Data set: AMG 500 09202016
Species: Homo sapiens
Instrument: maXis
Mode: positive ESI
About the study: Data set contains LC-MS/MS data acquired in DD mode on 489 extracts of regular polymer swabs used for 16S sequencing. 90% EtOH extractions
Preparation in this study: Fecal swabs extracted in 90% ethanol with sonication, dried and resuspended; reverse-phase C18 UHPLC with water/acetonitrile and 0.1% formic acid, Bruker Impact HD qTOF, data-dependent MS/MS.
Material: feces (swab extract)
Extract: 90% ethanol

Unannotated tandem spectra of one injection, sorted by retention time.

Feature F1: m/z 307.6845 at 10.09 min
231.953: 999; 208.939: 917; 213.939: 713; 190.926: 679; 226.966: 562; 240.978: 416; 173.924: 409; 174.912: 389; 215.938: 344; 222.968: 314; 192.922: 290; 210.946: 256; 228.976: 252; 205.935: 245; 182.911: 239; 172.914: 235; 179.916: 222; 218.868: 215; 214.959: 205; 229.986: 201; 233.947: 201; 171.043: 194; 188.926: 194; 218.892: 188; 193.925: 174; 90.976: 170; 232.956: 167; 283.910: 157

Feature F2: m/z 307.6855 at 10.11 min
190.926: 999; 231.952: 693; 213.938: 659; 210.937: 609; 215.940: 609; 214.958: 509; 208.936: 463; 139.989: 429; 192.921: 425; 224.982: 356; 174.912: 348; 195.929: 329; 173.924: 299; 188.926: 260; 222.982: 260; 140.983: 237; 228.979: 234; 203.874: 230; 230.970: 230; 85.102: 218; 238.997: 218; 182.909: 207; 226.965: 199; 260.876: 195; 154.918: 176; 232.955: 176; 222.949: 172; 86.103: 168

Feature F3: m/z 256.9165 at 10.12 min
251.912: 999; 115.965: 723; 233.903: 700; 81.070: 304; 102.096: 265; 123.116: 237; 137.967: 151; 233.934: 143; 230.878: 140; 235.877: 135; 256.913: 125; 121.104: 122; 117.959: 104; 166.007: 104; 193.947: 104; 133.972: 101; 145.051: 101; 249.919: 101; 135.970: 99; 251.812: 96; 167.088: 91; 252.913: 91; 86.067: 88; 110.961: 88; 215.891: 88; 232.928: 88; 143.981: 86; 228.893: 86

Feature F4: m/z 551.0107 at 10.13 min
247.934: 999; 480.992: 797; 527.991: 781; 529.004: 674; 115.963: 606; 537.008: 583; 95.008: 539; 133.971: 448; 471.986: 385; 117.961: 373; 250.908: 329; 229.918: 293; 246.916: 270; 528.513: 270; 529.486: 258; 537.500: 250; 339.942: 230; 299.926: 222; 420.866: 218; 545.957: 218; 288.880: 214; 539.722: 210; 268.933: 202; 248.882: 198; 254.811: 198; 179.798: 194; 268.907: 194; 434.822: 186

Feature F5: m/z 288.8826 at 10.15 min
226.894: 999; 222.887: 733; 282.883: 682; 263.892: 576; 284.883: 389; 283.889: 355; 204.875: 344; 102.092: 334; 262.903: 290; 235.894: 286; 208.881: 266; 180.886: 252; 281.894: 249; 232.895: 225; 190.875: 222; 186.875: 208; 244.891: 191; 254.893: 188; 84.079: 174; 166.896: 170; 200.877: 164; 215.894: 153; 224.919: 153; 246.862: 153; 264.872: 153; 286.865: 153; 176.882: 150; 236.869: 143

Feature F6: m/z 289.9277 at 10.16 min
226.894: 999; 284.884: 827; 282.887: 517; 262.904: 374; 266.874: 350; 165.118: 336; 198.900: 275; 255.911: 251; 204.884: 245; 220.904: 228; 166.099: 225; 247.865: 216; 124.089: 207; 214.890: 199; 254.887: 199; 197.869: 190; 264.874: 190; 285.876: 178; 244.884: 172; 81.070: 169; 227.895: 164; 145.050: 158; 218.896: 158; 84.964: 155; 193.142: 155; 202.100: 155; 180.885: 149; 215.895: 149

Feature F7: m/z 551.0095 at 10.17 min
526.996: 999; 115.963: 933; 536.998: 876; 528.002: 819; 247.933: 813; 133.970: 801; 245.936: 411; 95.011: 399; 471.986: 324; 538.030: 297; 74.935: 291; 117.959: 291; 151.979: 288; 232.925: 288; 481.002: 276; 497.476: 273; 506.492: 252; 321.932: 246; 226.890: 234; 291.933: 234; 246.928: 216; 175.986: 210; 268.926: 201; 538.477: 195; 358.952: 186; 204.938: 183; 248.814: 180; 84.961: 168

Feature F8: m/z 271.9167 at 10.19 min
266.912: 999; 192.909: 448; 210.921: 373; 174.900: 363; 84.959: 222; 156.893: 199; 164.922: 197; 228.934: 165; 220.910: 146; 238.912: 146; 248.893: 146; 146.904: 130; 154.889: 105; 136.929: 85; 115.966: 80; 230.888: 80; 132.993: 78; 166.025: 75; 209.888: 75; 186.887: 73; 202.110: 73; 215.967: 73; 265.876: 73; 95.086: 71; 175.896: 71; 209.923: 71; 135.967: 69; 238.083: 64

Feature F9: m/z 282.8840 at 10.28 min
226.896: 999; 236.883: 599; 259.894: 479; 282.888: 407; 210.899: 329; 215.905: 287; 208.881: 284; 193.926: 195; 216.984: 154; 249.907: 147; 232.895: 144; 243.879: 144; 132.027: 137; 154.915: 137; 95.085: 133; 233.908: 130; 129.108: 127; 254.888: 127; 179.127: 123; 231.903: 123; 235.878: 123; 108.957: 120; 192.889: 120; 222.903: 120; 264.890: 120; 226.813: 116; 111.115: 110; 120.054: 106

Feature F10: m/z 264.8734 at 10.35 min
254.889: 999; 226.892: 825; 264.872: 504; 208.884: 472; 180.891: 171; 192.886: 157; 198.903: 147; 201.859: 147; 215.898: 137; 178.880: 117; 197.891: 112; 246.860: 112; 238.888: 107; 190.871: 104; 164.895: 99; 196.022: 92; 84.960: 85; 250.927: 85; 214.895: 82; 218.869: 80; 202.872: 77; 181.898: 75; 213.978: 75; 184.878: 72; 256.894: 70; 173.869: 67; 201.019: 67; 249.901: 67

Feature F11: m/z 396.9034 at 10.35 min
350.871: 999; 256.885: 511; 228.888: 260; 238.872: 158; 348.882: 139; 351.869: 134; 254.885: 127; 258.887: 125; 182.886: 123; 305.952: 105; 256.843: 98; 210.883: 94; 375.223: 89; 200.892: 86; 220.866: 86; 226.894: 82; 159.969: 78; 326.863: 77; 190.875: 74; 347.384: 73; 282.883: 69; 274.889: 65; 367.204: 62; 347.185: 61; 196.876: 60; 166.887: 58; 107.082: 57; 180.877: 57

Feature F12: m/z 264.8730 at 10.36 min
254.890: 999; 226.893: 659; 208.881: 559; 264.872: 346; 180.888: 162; 202.872: 138; 224.897: 138; 197.893: 126; 253.915: 120; 246.862: 118; 236.876: 115; 255.888: 113; 202.899: 107; 205.939: 107; 147.006: 101; 213.980: 101; 139.989: 99; 164.895: 83; 257.852: 79; 215.906: 77; 172.863: 75; 206.009: 75; 217.986: 71; 200.878: 69; 233.936: 65; 242.032: 65; 178.874: 63; 179.001: 63

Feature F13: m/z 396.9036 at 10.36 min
350.872: 999; 256.886: 837; 228.890: 376; 238.874: 325; 348.867: 235; 254.892: 199; 226.894: 194; 182.885: 185; 354.813: 183; 246.905: 169; 274.899: 162; 332.862: 158; 148.876: 140; 210.882: 131; 351.879: 131; 200.897: 119; 332.815: 117; 257.891: 115; 164.877: 113; 195.900: 106; 214.892: 102; 198.897: 99; 248.898: 99; 279.903: 99; 180.888: 95; 208.881: 92; 265.923: 92; 297.808: 84

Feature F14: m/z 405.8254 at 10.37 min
336.803: 999; 354.814: 625; 334.810: 361; 264.818: 311; 246.809: 283; 208.881: 265; 314.815: 265; 226.891: 240; 381.797: 240; 326.825: 224; 190.872: 220; 298.825: 218; 359.812: 183; 287.838: 181; 337.801: 181; 288.840: 161; 200.870: 148; 302.829: 148; 296.810: 146; 180.892: 144; 361.814: 142; 308.804: 141; 356.815: 137; 335.810: 131; 262.797: 126; 403.243: 122; 352.825: 120; 312.836: 111

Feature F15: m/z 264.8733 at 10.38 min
226.893: 999; 264.871: 393; 254.884: 369; 190.878: 172; 208.883: 170; 180.883: 155; 177.867: 133; 198.898: 124; 197.900: 110; 210.894: 106; 207.018: 104; 202.877: 97; 162.972: 95; 238.892: 93; 196.893: 91; 258.877: 86; 174.886: 80; 220.907: 80; 197.130: 73; 87.042: 71; 201.865: 71; 213.887: 71; 227.888: 71; 236.873: 71; 179.875: 62; 128.872: 60; 163.874: 60; 209.934: 60

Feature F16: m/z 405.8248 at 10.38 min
336.802: 999; 226.895: 853; 354.813: 784; 254.890: 752; 308.814: 468; 208.886: 399; 381.799: 330; 274.801: 308; 264.817: 247; 302.819: 242; 337.804: 236; 284.828: 231; 190.873: 229; 326.817: 215; 172.859: 210; 352.828: 202; 332.818: 197; 290.845: 181; 201.871: 162; 357.822: 159; 261.818: 138; 280.814: 138; 298.823: 135; 149.026: 133; 131.016: 130; 288.838: 130; 338.800: 130; 382.918: 130

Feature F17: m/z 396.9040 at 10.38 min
350.870: 999; 256.888: 447; 254.886: 275; 228.889: 157; 238.876: 122; 220.864: 118; 214.896: 116; 336.806: 103; 246.897: 88; 351.163: 75; 370.896: 70; 268.857: 68; 350.818: 68; 236.870: 64; 210.877: 62; 133.970: 56; 182.888: 54; 363.335: 54; 395.303: 54; 166.998: 53; 345.714: 53; 200.064: 52; 303.204: 52; 310.826: 52; 84.962: 50; 196.995: 50; 326.139: 50; 155.979: 48

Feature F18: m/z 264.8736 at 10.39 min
226.893: 999; 254.889: 407; 264.876: 218; 238.892: 132; 215.900: 92; 227.893: 90; 161.872: 82; 208.885: 73; 190.875: 69; 214.888: 68; 164.900: 63; 213.884: 58; 234.995: 58; 246.867: 58; 180.885: 56; 222.998: 56; 246.223: 56; 115.980: 55; 224.891: 55; 235.891: 55; 261.024: 55; 197.896: 54; 242.910: 54; 131.977: 52; 252.927: 51; 196.883: 48; 213.008: 48; 129.972: 46

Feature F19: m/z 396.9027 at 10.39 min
350.871: 999; 256.884: 807; 228.890: 453; 220.862: 227; 351.876: 198; 238.871: 141; 182.886: 136; 373.888: 135; 254.885: 128; 226.896: 121; 246.904: 119; 210.878: 116; 217.904: 116; 229.887: 104; 166.887: 97; 234.909: 97; 332.857: 93; 256.853: 85; 394.297: 85; 365.355: 77; 274.893: 76; 358.826: 76; 204.884: 74; 212.891: 74; 306.846: 74; 348.873: 73; 172.864: 71; 180.873: 71

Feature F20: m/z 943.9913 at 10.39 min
943.987: 999; 226.889: 122; 354.815: 118; 523.683: 108; 105.029: 91; 123.122: 88; 254.892: 78; 458.318: 78; 761.935: 78; 264.874: 76; 381.753: 76; 631.446: 76; 266.919: 74; 282.886: 74; 336.808: 68; 712.425: 68; 86.094: 65; 726.522: 65; 425.781: 63; 664.601: 63; 158.985: 61; 395.137: 61; 404.158: 61; 538.744: 61; 584.178: 61; 208.881: 59; 265.876: 59; 264.813: 57

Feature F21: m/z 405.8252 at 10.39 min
336.801: 999; 354.814: 558; 226.897: 501; 381.803: 428; 208.881: 337; 200.870: 305; 236.877: 240; 218.868: 227; 224.878: 224; 314.819: 214; 337.802: 211; 209.888: 198; 290.798: 175; 84.958: 170; 334.812: 170; 246.804: 162; 351.831: 159; 316.825: 154; 264.820: 151; 338.810: 130; 302.846: 123; 310.840: 123; 318.787: 123; 308.796: 120; 309.329: 120; 306.814: 117; 232.795: 112; 217.882: 110

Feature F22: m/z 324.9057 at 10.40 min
280.889: 999; 224.898: 507; 206.890: 305; 188.878: 136; 199.868: 132; 178.894: 130; 296.908: 123; 302.851: 114; 211.883: 110; 194.896: 108; 187.875: 105; 242.249: 103; 290.357: 103; 126.875: 94; 102.946: 92; 149.126: 90; 197.888: 90; 191.878: 88; 222.946: 88; 230.864: 88; 239.887: 88; 215.002: 83; 267.895: 83; 186.872: 81; 262.875: 81; 216.884: 79; 198.900: 77; 209.888: 77

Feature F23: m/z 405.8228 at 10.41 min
336.800: 999; 226.898: 848; 246.810: 706; 381.804: 582; 354.814: 532; 298.825: 400; 334.805: 377; 180.889: 316; 264.820: 276; 319.166: 272; 308.808: 266; 316.831: 252; 232.817: 242; 274.801: 232; 358.921: 229; 352.818: 202; 280.806: 198; 382.079: 188; 205.870: 185; 200.797: 175; 361.810: 175; 208.881: 172; 132.974: 165; 275.805: 158; 314.822: 158; 330.809: 158; 375.832: 151; 288.837: 148

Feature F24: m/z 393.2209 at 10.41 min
347.190: 999; 282.887: 367; 365.199: 353; 149.024: 332; 325.150: 321; 329.176: 321; 179.003: 304; 345.189: 233; 155.015: 212; 167.059: 173; 100.965: 166; 256.887: 166; 350.872: 166; 115.958: 162; 266.923: 159; 381.851: 155; 302.825: 152; 348.874: 148; 180.896: 145; 349.935: 145; 377.823: 141; 95.084: 138; 334.882: 138; 369.034: 138; 81.072: 134; 163.032: 134; 190.870: 134; 326.756: 134

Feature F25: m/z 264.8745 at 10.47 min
226.895: 999; 264.874: 744; 238.896: 581; 180.890: 438; 113.964: 431; 200.949: 379; 254.887: 372; 159.969: 300; 227.907: 287; 224.902: 274; 213.886: 268; 169.035: 261; 201.959: 261; 179.879: 235; 218.873: 235; 122.073: 229; 135.889: 229; 231.896: 222; 202.871: 215; 196.987: 209; 242.884: 202; 200.896: 196; 212.984: 196; 215.906: 183; 218.987: 183; 235.891: 183; 138.987: 170; 150.980: 170

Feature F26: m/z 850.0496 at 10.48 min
808.000: 999; 808.999: 375; 245.935: 186; 675.983: 150; 247.932: 121; 359.948: 106; 232.923: 99; 281.873: 96; 183.958: 94; 850.060: 85; 411.946: 81; 264.875: 72; 567.499: 72; 766.046: 70; 244.923: 69; 316.152: 69; 650.276: 69; 248.917: 67; 421.694: 67; 523.951: 67; 734.814: 67; 830.934: 67; 317.934: 65; 336.816: 65; 409.957: 63; 769.335: 63; 151.993: 60; 206.992: 60

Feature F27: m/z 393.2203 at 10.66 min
347.190: 999; 365.209: 575; 327.178: 288; 345.191: 276; 331.152: 268; 330.186: 237; 347.346: 229; 271.103: 222; 348.190: 190; 167.032: 167; 159.967: 159; 155.013: 148; 168.018: 148; 195.008: 148; 247.816: 148; 291.128: 148; 362.366: 144; 192.888: 140; 352.203: 140; 366.205: 136; 192.866: 132; 308.800: 132; 312.826: 132; 348.870: 132; 347.932: 128; 113.974: 124; 116.970: 124; 117.013: 124

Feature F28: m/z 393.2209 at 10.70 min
347.191: 999; 325.149: 460; 329.181: 369; 149.030: 340; 327.167: 282; 349.192: 221; 278.043: 203; 309.152: 195; 310.358: 192; 290.985: 174; 330.190: 174; 328.172: 166; 277.973: 163; 192.915: 159; 352.202: 159; 123.112: 145; 357.002: 145; 280.109: 134; 340.288: 134; 366.206: 134; 227.265: 130; 336.189: 130; 354.188: 130; 134.965: 123; 176.980: 119; 256.883: 119; 284.103: 119; 346.196: 119

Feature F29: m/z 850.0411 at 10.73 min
808.002: 999; 809.005: 205; 245.938: 122; 850.051: 115; 243.939: 98; 391.953: 93; 675.985: 86; 359.948: 79; 451.944: 75; 755.564: 73; 248.924: 72; 357.947: 69; 516.698: 63; 431.959: 61; 693.986: 60; 330.000: 57; 101.960: 55; 634.901: 55; 672.716: 55; 268.005: 53; 628.582: 52; 635.563: 52; 304.918: 50; 336.927: 50; 496.190: 50; 540.085: 50; 335.948: 49; 397.710: 49

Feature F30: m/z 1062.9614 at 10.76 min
1039.949: 999; 995.951: 392; 1041.971: 295; 1040.936: 235; 789.980: 222; 143.065: 194; 341.929: 190; 277.927: 182; 796.529: 182; 993.932: 182; 996.928: 174; 209.941: 170; 543.966: 170; 350.843: 166; 473.958: 162; 677.946: 162; 248.924: 154; 1058.972: 154; 365.901: 150; 450.950: 150; 489.130: 146; 184.959: 142; 247.932: 142; 469.739: 142; 710.057: 138; 916.641: 138; 1038.968: 138; 565.877: 133

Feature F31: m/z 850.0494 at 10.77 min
808.002: 999; 809.002: 174; 850.047: 116; 675.995: 101; 676.999: 84; 808.122: 75; 234.967: 68; 266.927: 68; 254.976: 60; 584.975: 54; 729.655: 49; 767.820: 48; 181.033: 47; 280.281: 46; 506.899: 41; 733.233: 41; 245.944: 40; 248.916: 40; 782.799: 39; 810.003: 39; 226.047: 38; 317.949: 38; 846.521: 38; 106.036: 37; 232.921: 37; 411.943: 37; 462.695: 37; 278.821: 36

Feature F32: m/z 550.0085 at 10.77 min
133.972: 999; 526.987: 902; 131.975: 429; 117.960: 388; 115.959: 384; 508.765: 231; 483.760: 194; 151.981: 190; 496.475: 190; 442.139: 186; 528.014: 183; 265.928: 179; 471.978: 175; 546.754: 171; 341.763: 168; 339.940: 157; 432.888: 153; 239.093: 145; 498.760: 145; 105.068: 138; 75.931: 130; 150.985: 130; 208.924: 130; 443.103: 130; 453.953: 130; 184.950: 123; 266.907: 123; 298.918: 119

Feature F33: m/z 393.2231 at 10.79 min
347.189: 999; 329.180: 645; 345.180: 317; 175.005: 310; 348.201: 221; 337.821: 177; 356.865: 166; 327.159: 162; 187.987: 151; 365.187: 147; 280.927: 144; 145.024: 136; 255.070: 136; 279.852: 136; 197.062: 133; 358.305: 133; 383.755: 133; 267.065: 129; 88.965: 125; 302.749: 125; 228.795: 122; 353.172: 122; 365.122: 122; 177.010: 118; 184.007: 118; 149.022: 114; 254.897: 114; 307.132: 114

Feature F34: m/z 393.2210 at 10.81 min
347.186: 999; 329.186: 345; 227.202: 332; 365.196: 295; 330.187: 269; 348.184: 229; 319.348: 196; 327.158: 193; 353.863: 189; 393.221: 189; 179.051: 183; 227.045: 166; 265.103: 149; 166.009: 146; 368.197: 143; 184.005: 136; 228.892: 126; 325.156: 126; 257.100: 120; 201.020: 116; 308.144: 116; 324.048: 113; 124.115: 110; 195.072: 110; 223.131: 110; 374.353: 106; 367.336: 103; 146.996: 93

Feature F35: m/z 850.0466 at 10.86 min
808.001: 999; 246.918: 195; 809.006: 176; 850.059: 128; 675.987: 105; 245.937: 99; 563.982: 96; 655.970: 77; 319.933: 75; 700.159: 74; 566.285: 72; 337.944: 62; 427.667: 59; 543.737: 58; 244.920: 56; 254.994: 56; 799.376: 56; 243.943: 54; 725.110: 54; 385.940: 53; 535.093: 53; 167.054: 51; 259.940: 51; 272.918: 51; 391.671: 51; 550.663: 51; 821.969: 50; 346.916: 48

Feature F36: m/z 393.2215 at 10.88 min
347.188: 999; 327.169: 223; 149.021: 185; 319.101: 180; 153.032: 171; 369.191: 155; 329.184: 147; 249.079: 144; 195.895: 142; 290.819: 139; 311.185: 136; 307.133: 133; 167.034: 120; 139.115: 117; 203.028: 117; 365.194: 117; 307.164: 114; 309.156: 112; 363.183: 109; 208.814: 103; 371.195: 93; 271.106: 90; 288.120: 90; 298.980: 90; 330.177: 90; 333.988: 90; 142.978: 87; 217.988: 87

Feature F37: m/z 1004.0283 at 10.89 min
944.008: 999; 944.994: 380; 83.019: 155; 691.408: 100; 923.007: 95; 740.496: 91; 725.457: 84; 237.217: 80; 930.086: 78; 901.541: 75; 358.692: 73; 942.801: 73; 352.823: 71; 496.847: 71; 801.389: 71; 663.178: 69; 890.058: 69; 574.150: 67; 874.633: 64; 565.047: 62; 892.561: 60; 1001.981: 60; 582.462: 58; 636.933: 58; 939.983: 58; 949.014: 53; 967.677: 53; 511.454: 51

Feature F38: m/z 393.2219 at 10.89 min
347.188: 999; 365.194: 762; 149.025: 683; 307.140: 372; 329.172: 311; 271.106: 302; 217.076: 205; 352.202: 190; 95.089: 186; 140.996: 186; 148.813: 172; 328.188: 167; 187.009: 163; 226.896: 163; 370.207: 163; 388.435: 163; 174.984: 158; 237.911: 158; 167.032: 153; 257.108: 153; 279.156: 153; 345.253: 149; 324.940: 144; 291.074: 139; 224.030: 135; 225.071: 135; 214.838: 130; 84.958: 121

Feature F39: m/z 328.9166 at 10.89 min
282.884: 999; 226.893: 737; 264.870: 286; 128.874: 230; 283.885: 203; 190.876: 200; 254.887: 195; 208.886: 190; 164.895: 182; 280.888: 166; 180.877: 155; 305.902: 142; 234.894: 136; 281.917: 134; 304.301: 131; 150.139: 107; 246.857: 107; 262.873: 99; 295.954: 99; 326.339: 99; 245.885: 96; 204.947: 93; 194.869: 91; 263.908: 91; 281.880: 88; 305.872: 88; 313.850: 85; 327.152: 85

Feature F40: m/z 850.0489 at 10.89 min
808.003: 999; 675.981: 216; 809.001: 171; 850.052: 126; 227.923: 102; 228.910: 100; 185.949: 90; 246.919: 75; 320.921: 73; 319.932: 72; 245.935: 70; 674.478: 64; 460.973: 63; 810.004: 63; 247.938: 60; 455.952: 58; 711.150: 57; 438.687: 55; 174.988: 54; 266.924: 48; 671.735: 48; 739.266: 48; 471.955: 46; 604.800: 46; 667.121: 46; 729.837: 46; 732.038: 45; 111.976: 43

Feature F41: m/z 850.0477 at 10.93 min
808.004: 999; 808.992: 163; 675.974: 149; 583.982: 148; 245.931: 120; 246.924: 120; 850.051: 82; 164.966: 74; 615.592: 74; 247.933: 71; 615.160: 69; 638.293: 66; 298.937: 63; 693.992: 62; 358.828: 60; 751.004: 60; 266.930: 59; 451.970: 57; 810.001: 57; 755.661: 55; 768.356: 55; 161.033: 54; 270.014: 54; 437.956: 54; 563.951: 54; 616.017: 52; 167.936: 51; 465.198: 51

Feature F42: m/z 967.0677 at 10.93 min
922.007: 999; 767.220: 173; 266.949: 161; 465.971: 155; 923.029: 155; 922.978: 146; 683.534: 143; 302.866: 137; 790.993: 134; 776.740: 128; 874.096: 128; 739.028: 122; 956.391: 113; 238.962: 104; 565.954: 104; 907.484: 101; 506.100: 98; 259.928: 95; 264.933: 95; 789.988: 95; 478.673: 89; 763.713: 86; 704.050: 83; 245.939: 78; 658.017: 78; 566.966: 75; 635.965: 75; 907.619: 72

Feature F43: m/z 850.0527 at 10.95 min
808.000: 999; 563.965: 249; 809.004: 212; 675.983: 131; 733.885: 123; 246.918: 88; 402.274: 87; 215.971: 79; 566.846: 69; 578.460: 69; 655.987: 69; 225.901: 66; 383.976: 63; 793.331: 63; 335.942: 57; 348.980: 57; 185.944: 54; 682.561: 54; 366.983: 52; 613.503: 52; 827.461: 52; 153.988: 50; 245.940: 50; 698.485: 50; 95.083: 47; 471.969: 47; 816.213: 47; 846.963: 47

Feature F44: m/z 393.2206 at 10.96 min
365.195: 999; 149.027: 594; 329.176: 488; 347.188: 481; 215.045: 368; 339.164: 338; 366.205: 330; 253.098: 323; 332.148: 308; 232.880: 300; 309.138: 300; 391.283: 278; 143.018: 270; 194.008: 270; 233.068: 263; 192.913: 255; 350.872: 255; 351.183: 255; 165.000: 248; 190.999: 248; 165.034: 240; 251.096: 240; 381.854: 240; 226.892: 233; 334.863: 233; 346.150: 218; 153.955: 210; 228.977: 210

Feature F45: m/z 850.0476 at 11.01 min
808.004: 999; 245.940: 244; 850.049: 225; 809.000: 177; 543.965: 145; 153.005: 107; 675.963: 94; 227.925: 89; 695.985: 89; 676.013: 83; 562.526: 74; 770.897: 74; 693.978: 71; 743.716: 70; 535.370: 68; 815.554: 68; 449.968: 67; 726.362: 64; 736.545: 64; 668.647: 62; 673.466: 59; 187.950: 58; 521.955: 58; 250.948: 54; 258.964: 54; 339.933: 54; 206.967: 53; 419.748: 53

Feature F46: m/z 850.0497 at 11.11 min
807.999: 999; 809.006: 226; 245.942: 107; 675.984: 99; 246.924: 93; 185.951: 67; 284.933: 63; 210.917: 55; 810.022: 55; 227.929: 53; 333.166: 49; 678.851: 49; 739.535: 49; 807.079: 49; 168.008: 48; 349.945: 48; 477.827: 48; 230.928: 47; 723.584: 47; 200.957: 45; 238.964: 45; 746.020: 44; 775.269: 44; 628.205: 43; 781.026: 40; 215.910: 39; 327.821: 39; 390.892: 39

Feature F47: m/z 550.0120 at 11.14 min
133.969: 999; 526.994: 586; 247.933: 210; 470.992: 168; 95.011: 158; 481.003: 142; 537.010: 135; 182.975: 128; 184.950: 128; 299.931: 128; 151.987: 120; 265.932: 113; 527.459: 113; 117.963: 111; 210.924: 99; 506.279: 99; 533.133: 99; 496.476: 94; 374.907: 92; 236.955: 90; 155.983: 87; 544.786: 87; 524.066: 85; 150.937: 83; 202.960: 83; 266.896: 83; 321.855: 83; 502.908: 83

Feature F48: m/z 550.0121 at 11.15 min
133.972: 999; 151.983: 364; 115.958: 274; 470.982: 244; 321.928: 178; 441.498: 171; 90.946: 161; 527.991: 158; 246.922: 143; 408.934: 130; 529.009: 123; 339.940: 115; 123.120: 113; 268.930: 105; 432.010: 105; 81.072: 103; 245.935: 103; 526.997: 103; 537.016: 103; 330.822: 100; 441.960: 100; 269.853: 98; 414.989: 95; 536.975: 95; 189.011: 90; 202.963: 90; 378.123: 90; 505.051: 90

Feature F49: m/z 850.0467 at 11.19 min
807.995: 999; 850.045: 169; 245.935: 151; 675.991: 113; 809.004: 103; 431.954: 94; 246.923: 72; 637.547: 67; 227.927: 62; 677.980: 62; 442.004: 55; 390.788: 51; 429.959: 49; 583.980: 49; 464.512: 47; 360.902: 46; 671.159: 46; 709.126: 46; 291.924: 45; 447.817: 44; 225.934: 43; 317.808: 43; 518.751: 43; 175.994: 41; 268.919: 41; 720.688: 41; 265.026: 39; 523.964: 39

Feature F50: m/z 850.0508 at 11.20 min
808.000: 999; 850.044: 223; 675.969: 114; 245.938: 107; 564.536: 73; 809.016: 64; 693.976: 63; 282.965: 55; 232.921: 54; 238.962: 53; 248.919: 53; 749.273: 50; 543.983: 46; 609.752: 46; 645.269: 44; 299.931: 41; 739.215: 40; 185.946: 39; 591.783: 39; 678.414: 39; 791.596: 39; 808.953: 39; 218.968: 38; 254.931: 38; 583.978: 36; 707.662: 36; 175.990: 35; 216.952: 35

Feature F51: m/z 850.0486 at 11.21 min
808.004: 999; 850.051: 209; 809.005: 107; 523.956: 101; 810.012: 79; 675.975: 74; 396.239: 68; 592.757: 67; 408.701: 62; 419.695: 61; 201.872: 57; 218.990: 55; 317.942: 55; 359.943: 54; 480.027: 54; 690.080: 54; 566.247: 52; 243.946: 50; 245.938: 50; 644.130: 50; 185.950: 49; 698.372: 49; 337.938: 44; 703.882: 44; 195.123: 43; 227.927: 43; 713.773: 43; 810.347: 43
